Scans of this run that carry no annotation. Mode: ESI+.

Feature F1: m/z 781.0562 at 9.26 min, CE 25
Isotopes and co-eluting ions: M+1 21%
strong (>30%): 721.480 597.487 575.505 146.982
medium (5-30%): 465.240 86.097
weak (<5%): 598.491 95.086 81.071

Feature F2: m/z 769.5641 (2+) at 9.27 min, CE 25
strong (>30%): 780.554 184.074
medium (5-30%): 758.574 721.478 600.511 597.489 502.331 478.330 146.982 86.097

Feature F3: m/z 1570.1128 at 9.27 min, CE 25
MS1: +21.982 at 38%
strong (>30%): 184.074
medium (5-30%): 781.558 780.555 758.573 721.481 597.489 146.982 86.097
weak (<5%): 842.527 198.090

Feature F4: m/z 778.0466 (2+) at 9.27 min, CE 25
strong (>30%): 796.520 778.048 575.506 502.331 478.331
medium (5-30%): 1052.762 649.927 649.425 503.335 86.097

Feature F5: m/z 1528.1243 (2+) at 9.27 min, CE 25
strong (>30%): 1528.117 1148.841 780.549 502.331 478.331 198.090 184.074 86.097
medium (5-30%): 1149.329 1148.350

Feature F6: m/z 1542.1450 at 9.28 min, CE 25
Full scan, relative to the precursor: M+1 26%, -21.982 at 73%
strong (>30%): 184.074
medium (5-30%): 783.568 782.564 781.558 780.554 758.573 599.495 598.492 146.982 86.097

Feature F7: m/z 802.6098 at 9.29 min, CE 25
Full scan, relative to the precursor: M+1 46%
strong (>30%): 184.074
medium (5-30%): 758.571 502.330 86.097
weak (<5%): 526.328 504.354 478.331 329.953 119.879

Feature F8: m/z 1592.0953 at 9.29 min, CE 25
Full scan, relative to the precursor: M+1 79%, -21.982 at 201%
strong (>30%): 780.555 721.481 597.488 184.074 146.982
medium (5-30%): 781.558 598.492 575.505 86.097
weak (<5%): 758.571

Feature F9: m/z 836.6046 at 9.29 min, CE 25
strong (>30%): 651.536 184.074
medium (5-30%): 262.052 207.999 185.078 86.097
weak (<5%): 341.307 222.090 209.002 186.078

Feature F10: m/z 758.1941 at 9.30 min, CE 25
strong (>30%): 184.074
weak (<5%): 86.097

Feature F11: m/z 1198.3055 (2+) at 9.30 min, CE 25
strong (>30%): 781.559 780.555 721.482 597.488 146.982
medium (5-30%): 722.485 575.506 502.330 184.074 86.097

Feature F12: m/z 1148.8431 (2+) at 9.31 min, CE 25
strong (>30%): 780.555 184.074
medium (5-30%): 1148.829 781.560 758.572 721.485 597.487 502.330 146.983 86.097

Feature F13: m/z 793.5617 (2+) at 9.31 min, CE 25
strong (>30%): 806.571 780.555 747.497 721.482 623.505 597.488 146.982 86.097
medium (5-30%): 601.523 575.505

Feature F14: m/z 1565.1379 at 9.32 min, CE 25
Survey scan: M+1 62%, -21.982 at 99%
strong (>30%): 806.570 780.555 747.497 721.481 623.504 597.488 146.982 86.097
medium (5-30%): 807.574 781.559

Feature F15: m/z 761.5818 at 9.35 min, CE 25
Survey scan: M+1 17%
strong (>30%): 185.078 184.074
medium (5-30%): 761.582 186.079 86.097
weak (<5%): 187.082 125.000

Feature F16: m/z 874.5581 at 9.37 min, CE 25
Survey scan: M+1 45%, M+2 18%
strong (>30%): 806.570 747.497 623.504 146.982
medium (5-30%): 601.522 86.097
weak (<5%): 502.332

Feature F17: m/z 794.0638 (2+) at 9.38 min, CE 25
strong (>30%): 806.570 780.555 623.505 184.074 146.982
medium (5-30%): 747.496 721.481 604.541 597.488 86.097

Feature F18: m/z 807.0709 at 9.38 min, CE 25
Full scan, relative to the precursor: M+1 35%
strong (>30%): 747.496 623.503 146.982
medium (5-30%): 601.522 184.074 86.097
weak (<5%): 465.240 95.086 81.071

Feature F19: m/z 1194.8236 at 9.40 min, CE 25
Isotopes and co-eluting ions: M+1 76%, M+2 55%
strong (>30%): 731.419 729.295 675.356 619.293 563.230
medium (5-30%): 899.605 843.540 787.477 785.359 219.175

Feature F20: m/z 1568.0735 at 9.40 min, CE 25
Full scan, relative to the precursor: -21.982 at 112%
strong (>30%): 806.571 747.496 623.504 184.074 146.982
medium (5-30%): 1568.076 807.573 784.469 601.522 86.097

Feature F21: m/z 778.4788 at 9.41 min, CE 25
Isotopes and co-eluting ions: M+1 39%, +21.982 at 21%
strong (>30%): 778.478 735.433 637.529 343.196
medium (5-30%): 497.200 479.190 449.200 384.221 361.207 179.983

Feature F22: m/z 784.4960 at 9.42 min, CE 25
strong (>30%): 184.074
weak (<5%): 125.001 86.097

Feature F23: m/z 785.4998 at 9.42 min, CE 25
strong (>30%): 184.074
medium (5-30%): 185.078
weak (<5%): 125.001 86.097

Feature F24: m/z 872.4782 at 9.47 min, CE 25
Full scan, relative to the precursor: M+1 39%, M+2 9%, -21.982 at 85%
strong (>30%): 872.472 826.469 783.430 665.514 588.205 488.188 466.203 463.223 441.239
medium (5-30%): 247.962

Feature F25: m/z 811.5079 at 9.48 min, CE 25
strong (>30%): 811.503 184.074
medium (5-30%): 185.078 86.097
weak (<5%): 186.079 167.981 125.001

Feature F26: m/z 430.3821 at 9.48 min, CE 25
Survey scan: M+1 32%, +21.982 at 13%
strong (>30%): 430.382
medium (5-30%): 165.092 164.084
weak (<5%): 387.327 317.260 230.215 205.123 191.108 166.095

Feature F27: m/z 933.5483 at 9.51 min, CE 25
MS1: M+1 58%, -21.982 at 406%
strong (>30%): 933.548 286.991
medium (5-30%): 305.002
weak (<5%): 649.275 629.549 487.221 465.239 268.980

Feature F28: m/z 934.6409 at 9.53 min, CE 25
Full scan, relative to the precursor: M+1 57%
strong (>30%): 629.553 286.991
medium (5-30%): 287.995
weak (<5%): 341.307 305.002 268.980 163.148 109.101 95.086 81.071

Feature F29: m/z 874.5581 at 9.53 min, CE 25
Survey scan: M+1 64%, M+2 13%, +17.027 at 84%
strong (>30%): 806.571 747.497 623.504 146.983
medium (5-30%): 601.522 575.505 86.097
weak (<5%): 577.521 528.348 491.253

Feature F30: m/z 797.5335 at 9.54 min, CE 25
strong (>30%): 195.004 184.074
medium (5-30%): 797.543 185.077 86.097
weak (<5%): 738.456 625.517 603.535 162.957 125.001

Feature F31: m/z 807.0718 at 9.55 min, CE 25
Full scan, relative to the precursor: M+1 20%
strong (>30%): 747.496 623.503 146.982
medium (5-30%): 601.521 184.074 86.097
weak (<5%): 491.255

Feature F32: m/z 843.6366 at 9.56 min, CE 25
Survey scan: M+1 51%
strong (>30%): 184.074
medium (5-30%): 784.589
weak (<5%): 785.588 86.098

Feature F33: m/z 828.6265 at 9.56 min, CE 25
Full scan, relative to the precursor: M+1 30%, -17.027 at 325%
strong (>30%): 760.489 645.490 184.074
medium (5-30%): 784.583 769.481 623.509 146.983 86.098
weak (<5%): 528.342 439.225

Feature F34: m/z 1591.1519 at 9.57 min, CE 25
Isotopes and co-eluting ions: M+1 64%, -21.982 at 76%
strong (>30%): 806.570 747.496 623.504 146.982
medium (5-30%): 807.573 748.500 624.507 601.522 198.090 86.097

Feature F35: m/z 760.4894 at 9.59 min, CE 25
strong (>30%): 760.487 184.074
medium (5-30%): 504.248 439.224 186.078 185.078 167.981
weak (<5%): 717.448 185.991 86.097

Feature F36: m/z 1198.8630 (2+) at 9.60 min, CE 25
strong (>30%): 806.570 747.496 623.504
medium (5-30%): 807.574 748.498 624.505 601.522 184.075 146.982 86.097

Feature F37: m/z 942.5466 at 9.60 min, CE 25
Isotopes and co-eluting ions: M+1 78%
strong (>30%): 806.571 747.497 623.504 146.982
medium (5-30%): 760.480 601.523 314.037 86.097
weak (<5%): 623.389 528.346

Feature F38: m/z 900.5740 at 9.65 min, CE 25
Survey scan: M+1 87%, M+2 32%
strong (>30%): 832.586 773.512 649.520 146.982
medium (5-30%): 627.538 86.097
weak (<5%): 786.504 528.353 491.254

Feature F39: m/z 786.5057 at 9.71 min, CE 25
strong (>30%): 786.500 184.074
medium (5-30%): 186.079 185.078
weak (<5%): 504.248 439.225 167.980 125.001 86.097

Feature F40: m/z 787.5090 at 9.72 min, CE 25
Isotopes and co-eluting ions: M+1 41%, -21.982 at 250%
strong (>30%): 787.506 184.074
medium (5-30%): 186.078 185.078 167.981
weak (<5%): 744.468 505.250 440.227 439.224 185.991

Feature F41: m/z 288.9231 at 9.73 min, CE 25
strong (>30%): 220.936 90.978

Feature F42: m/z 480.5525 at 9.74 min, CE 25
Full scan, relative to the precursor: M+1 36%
strong (>30%): 480.552
weak (<5%): 474.414 364.729 299.052 221.878 186.993 158.123 120.134

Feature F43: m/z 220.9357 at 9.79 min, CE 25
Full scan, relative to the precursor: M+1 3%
strong (>30%): 90.978
weak (<5%): 203.180 203.143 203.108 175.112 161.133 161.097 109.066 107.051 81.070

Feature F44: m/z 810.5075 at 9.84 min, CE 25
strong (>30%): 184.074
weak (<5%): 125.000 86.097

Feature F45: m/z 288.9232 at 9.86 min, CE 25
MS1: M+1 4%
strong (>30%): 220.936 90.978

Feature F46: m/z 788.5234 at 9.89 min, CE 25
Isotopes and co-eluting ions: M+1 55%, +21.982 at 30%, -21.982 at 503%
strong (>30%): 788.521 745.482 647.504 164.009
medium (5-30%): 665.518 625.523 603.537 184.075 120.967
weak (<5%): 185.078

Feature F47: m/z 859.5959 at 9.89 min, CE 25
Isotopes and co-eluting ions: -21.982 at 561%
strong (>30%): 859.597 800.522 676.530 675.527 146.982
medium (5-30%): 799.517 674.524 654.547 653.543 86.097

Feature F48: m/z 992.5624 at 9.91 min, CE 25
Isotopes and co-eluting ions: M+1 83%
strong (>30%): 856.587 797.513 673.520
medium (5-30%): 992.551 651.537 146.982 86.097
weak (<5%): 857.583 674.523 102.129

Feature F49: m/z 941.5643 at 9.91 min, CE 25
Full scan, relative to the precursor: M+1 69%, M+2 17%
strong (>30%): 856.587 797.513 673.520
medium (5-30%): 873.564 857.582 814.494 674.522 651.541 146.983 86.097

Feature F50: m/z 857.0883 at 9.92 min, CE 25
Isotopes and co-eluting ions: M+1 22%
strong (>30%): 797.512 673.519
medium (5-30%): 651.538 146.982 86.097
weak (<5%): 674.522 513.239

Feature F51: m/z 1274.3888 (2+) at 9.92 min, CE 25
strong (>30%): 857.589 856.586 797.513 674.524 673.520
medium (5-30%): 858.592 798.516 651.538 146.982 86.097

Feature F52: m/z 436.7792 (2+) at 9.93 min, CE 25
strong (>30%): 506.363 367.196
medium (5-30%): 447.292 301.553 86.097
weak (<5%): 550.339 294.644 163.017

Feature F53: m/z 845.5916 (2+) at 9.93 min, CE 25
strong (>30%): 856.585 673.522 550.331 184.074
medium (5-30%): 857.587 834.599 797.512 674.521 506.363 86.097

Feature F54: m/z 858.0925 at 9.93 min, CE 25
strong (>30%): 798.515 674.523
medium (5-30%): 673.520 652.541 146.982 86.097
weak (<5%): 797.513

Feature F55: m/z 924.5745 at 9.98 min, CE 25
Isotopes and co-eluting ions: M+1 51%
strong (>30%): 856.587 797.513 673.520
medium (5-30%): 651.538 146.983 86.098
weak (<5%): 798.508 550.333 513.239 506.363

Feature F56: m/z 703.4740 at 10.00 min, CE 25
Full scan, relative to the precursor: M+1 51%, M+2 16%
strong (>30%): 703.475 184.074
medium (5-30%): 612.605 386.023 356.074 355.070 203.054 110.929

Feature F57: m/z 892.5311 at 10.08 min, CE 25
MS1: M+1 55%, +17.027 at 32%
strong (>30%): 756.555 697.482 573.487 146.983
medium (5-30%): 551.505 86.097
weak (<5%): 478.331 441.238 314.037 184.074

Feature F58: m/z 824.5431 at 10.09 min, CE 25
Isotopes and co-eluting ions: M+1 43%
strong (>30%): 756.555 697.481 573.488 146.982
medium (5-30%): 551.505 86.097
weak (<5%): 478.332 441.241 184.074 84.059

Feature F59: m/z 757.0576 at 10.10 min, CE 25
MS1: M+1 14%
strong (>30%): 697.481 573.487 551.506 146.982
medium (5-30%): 441.239 86.097
weak (<5%): 478.331 239.238 95.086 84.059

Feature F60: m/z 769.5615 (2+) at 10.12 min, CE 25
strong (>30%): 782.570 769.567 756.554 723.495 710.493 697.480 628.539 599.503 146.982 86.097

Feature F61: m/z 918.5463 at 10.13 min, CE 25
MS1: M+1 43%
strong (>30%): 782.570 723.497 599.504 146.982
medium (5-30%): 577.521 86.097
weak (<5%): 783.571 782.738 314.038 86.950

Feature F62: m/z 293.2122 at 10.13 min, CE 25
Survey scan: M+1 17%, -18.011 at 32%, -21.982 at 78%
strong (>30%): 293.211 275.202
medium (5-30%): 257.191 247.206 123.081 109.102 107.086 95.086 93.071 81.071

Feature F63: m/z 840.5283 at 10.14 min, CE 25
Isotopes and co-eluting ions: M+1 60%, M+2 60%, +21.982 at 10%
strong (>30%): 782.570 723.497 655.569 599.504 146.982
medium (5-30%): 577.522 86.097
weak (<5%): 840.532 783.573 86.950

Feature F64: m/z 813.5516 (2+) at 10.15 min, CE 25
strong (>30%): 844.541 798.538 782.570 723.495 628.541 599.504 577.522 184.074 146.983
medium (5-30%): 478.332

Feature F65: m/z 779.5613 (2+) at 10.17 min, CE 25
strong (>30%): 798.536 779.562 651.442 577.522 504.347 478.331
medium (5-30%): 1080.790 1054.778 922.527 86.097

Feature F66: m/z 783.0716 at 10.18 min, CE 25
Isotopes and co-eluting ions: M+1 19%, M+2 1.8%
strong (>30%): 723.496 599.503 577.521 146.982
medium (5-30%): 467.255 184.074 86.097
weak (<5%): 600.506 95.086 86.950

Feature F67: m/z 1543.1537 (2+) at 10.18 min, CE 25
strong (>30%): 782.570 723.496 599.503
medium (5-30%): 1543.148 783.573 724.500 600.507 577.522 146.982 86.097

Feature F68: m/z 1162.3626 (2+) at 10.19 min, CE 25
strong (>30%): 782.570 723.497 599.504
medium (5-30%): 1542.151 783.574 724.501 600.507 577.521 146.982 86.097

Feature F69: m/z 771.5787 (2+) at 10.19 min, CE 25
strong (>30%): 782.570 184.074
medium (5-30%): 783.572 760.588 723.496 599.505 504.347 478.332 146.983 86.097

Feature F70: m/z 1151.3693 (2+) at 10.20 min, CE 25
strong (>30%): 782.570 184.074
medium (5-30%): 1151.371 783.573 760.589 723.496 599.504 504.347 146.983 86.097

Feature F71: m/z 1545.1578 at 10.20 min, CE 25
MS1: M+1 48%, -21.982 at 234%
strong (>30%): 784.576 783.574 782.570 724.500 600.507 599.504 146.982
medium (5-30%): 725.503 723.497 86.097

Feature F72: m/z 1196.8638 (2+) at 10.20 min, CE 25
strong (>30%): 782.570 723.497 599.504
medium (5-30%): 783.574 724.503 600.508 577.523 504.347 146.982 86.097

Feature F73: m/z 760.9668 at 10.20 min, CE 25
strong (>30%): 184.074
weak (<5%): 86.097

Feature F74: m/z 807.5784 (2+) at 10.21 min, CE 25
strong (>30%): 832.586 782.570 773.513 723.497 649.520 599.504 184.074 146.982
medium (5-30%): 577.522 86.097

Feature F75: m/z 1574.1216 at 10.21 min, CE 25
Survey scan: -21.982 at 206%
strong (>30%): 184.074
medium (5-30%): 782.570 761.592 723.497 599.504 186.079 185.077 86.097
weak (<5%): 812.611 811.608

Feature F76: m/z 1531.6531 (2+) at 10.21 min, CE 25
strong (>30%): 1531.637 1151.862 1151.363 782.566 504.347 478.333 198.090 184.074 86.097
medium (5-30%): 760.593

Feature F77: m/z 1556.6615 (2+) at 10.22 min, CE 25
strong (>30%): 1556.647 504.347 184.074
medium (5-30%): 1176.869 1176.375 782.569 760.586 478.331 198.090 86.097

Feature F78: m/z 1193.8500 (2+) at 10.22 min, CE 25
strong (>30%): 1193.837 782.569 504.347 184.074 86.097
medium (5-30%): 723.497 526.330 506.359 505.349 478.333

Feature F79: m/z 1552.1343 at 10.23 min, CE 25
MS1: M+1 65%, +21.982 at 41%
strong (>30%): 184.074
medium (5-30%): 760.588
weak (<5%): 86.097

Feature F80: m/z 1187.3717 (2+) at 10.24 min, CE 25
strong (>30%): 832.586 782.570 723.497 649.520 599.503 146.982
medium (5-30%): 783.573 773.513 577.522 86.097

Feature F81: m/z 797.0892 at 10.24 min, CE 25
strong (>30%): 184.074
medium (5-30%): 782.570 723.497 655.550 649.521 599.503 526.331 504.347 146.982 86.097

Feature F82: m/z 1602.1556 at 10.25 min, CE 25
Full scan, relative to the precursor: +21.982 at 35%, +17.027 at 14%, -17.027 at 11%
strong (>30%): 184.074
medium (5-30%): 811.607 810.604
weak (<5%): 185.077 86.097

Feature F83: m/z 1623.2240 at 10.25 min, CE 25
strong (>30%): 184.074
medium (5-30%): 812.610 811.607 810.604 185.077 86.097
weak (<5%): 198.090 186.078 125.000

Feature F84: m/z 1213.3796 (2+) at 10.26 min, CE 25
strong (>30%): 833.589 832.586 782.570 773.513 650.523 649.520 146.982
medium (5-30%): 783.574 774.514 723.497

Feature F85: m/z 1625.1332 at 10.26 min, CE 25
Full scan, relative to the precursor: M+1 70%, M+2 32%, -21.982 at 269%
strong (>30%): 832.586 773.512 649.519 184.074
medium (5-30%): 833.589 774.515 650.523 185.078 146.982 86.097

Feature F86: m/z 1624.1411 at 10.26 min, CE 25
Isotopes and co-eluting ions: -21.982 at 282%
strong (>30%): 184.074
medium (5-30%): 832.586 812.611 811.607 773.512 649.519 186.078 185.077 86.097
weak (<5%): 810.605

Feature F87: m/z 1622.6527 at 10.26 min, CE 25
strong (>30%): 184.074
medium (5-30%): 812.611 811.607 810.604 185.077 86.097
weak (<5%): 198.090

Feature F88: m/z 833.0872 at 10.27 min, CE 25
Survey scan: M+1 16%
strong (>30%): 773.512 649.519 146.982
medium (5-30%): 627.538 341.306 86.097
weak (<5%): 650.521 489.240

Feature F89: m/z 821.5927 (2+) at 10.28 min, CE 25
strong (>30%): 832.587 649.520 184.074 146.982
medium (5-30%): 833.590 809.592 808.587 773.512 650.523 86.097

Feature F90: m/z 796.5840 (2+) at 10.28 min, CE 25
strong (>30%): 655.552 184.074 146.982
medium (5-30%): 809.585 808.584 783.577 782.572 723.490 599.507 86.097

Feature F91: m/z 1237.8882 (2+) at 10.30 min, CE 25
strong (>30%): 832.586 773.512 649.520
medium (5-30%): 833.589 774.516 650.522 627.538 146.982 86.097
weak (<5%): 1642.192

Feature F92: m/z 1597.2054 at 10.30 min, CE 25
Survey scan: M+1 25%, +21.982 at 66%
strong (>30%): 184.074
medium (5-30%): 810.604 786.604 86.097
weak (<5%): 811.607 198.090 146.982

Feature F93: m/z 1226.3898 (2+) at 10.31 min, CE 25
strong (>30%): 833.589 832.586 808.587 773.513 650.523 649.520 146.982 86.097
medium (5-30%): 774.514 625.519

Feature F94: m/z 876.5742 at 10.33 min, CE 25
strong (>30%): 808.586 749.512 625.520 146.982
medium (5-30%): 603.538 602.527 577.523 576.510 86.098
weak (<5%): 578.523

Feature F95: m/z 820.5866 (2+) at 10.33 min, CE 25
strong (>30%): 832.588 808.585 773.515 749.509 649.521 625.520 184.074 146.983
medium (5-30%): 194.059 86.097

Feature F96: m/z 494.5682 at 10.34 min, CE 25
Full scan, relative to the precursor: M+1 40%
strong (>30%): 494.568
weak (<5%): 494.736 494.703 494.432 494.397

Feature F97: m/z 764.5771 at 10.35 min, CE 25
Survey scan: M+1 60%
strong (>30%): 102.129
medium (5-30%): 623.507 184.074
weak (<5%): 579.536 186.079 185.077

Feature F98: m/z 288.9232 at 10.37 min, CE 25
strong (>30%): 220.936 90.978

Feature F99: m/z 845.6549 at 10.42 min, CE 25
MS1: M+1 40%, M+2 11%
strong (>30%): 184.074
medium (5-30%): 786.605
weak (<5%): 787.608 185.078 86.097

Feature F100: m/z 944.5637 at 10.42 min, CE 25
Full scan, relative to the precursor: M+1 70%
strong (>30%): 808.586 749.513 625.520 146.982
medium (5-30%): 944.565 603.537 314.037 86.097
weak (<5%): 809.580 502.331

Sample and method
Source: Mus musculus
Instrument: Thermo Q Exactive Plus Orbitrap
Study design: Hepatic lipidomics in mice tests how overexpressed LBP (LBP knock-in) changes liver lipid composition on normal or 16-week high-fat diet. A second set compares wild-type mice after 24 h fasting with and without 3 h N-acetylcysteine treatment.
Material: liver
Treatment: high-fat diet
Genotype: LBP overexpression knock-in (LBP KI/KI)
Time: 16 weeks
Method: positive mode, reversed phase C18
Data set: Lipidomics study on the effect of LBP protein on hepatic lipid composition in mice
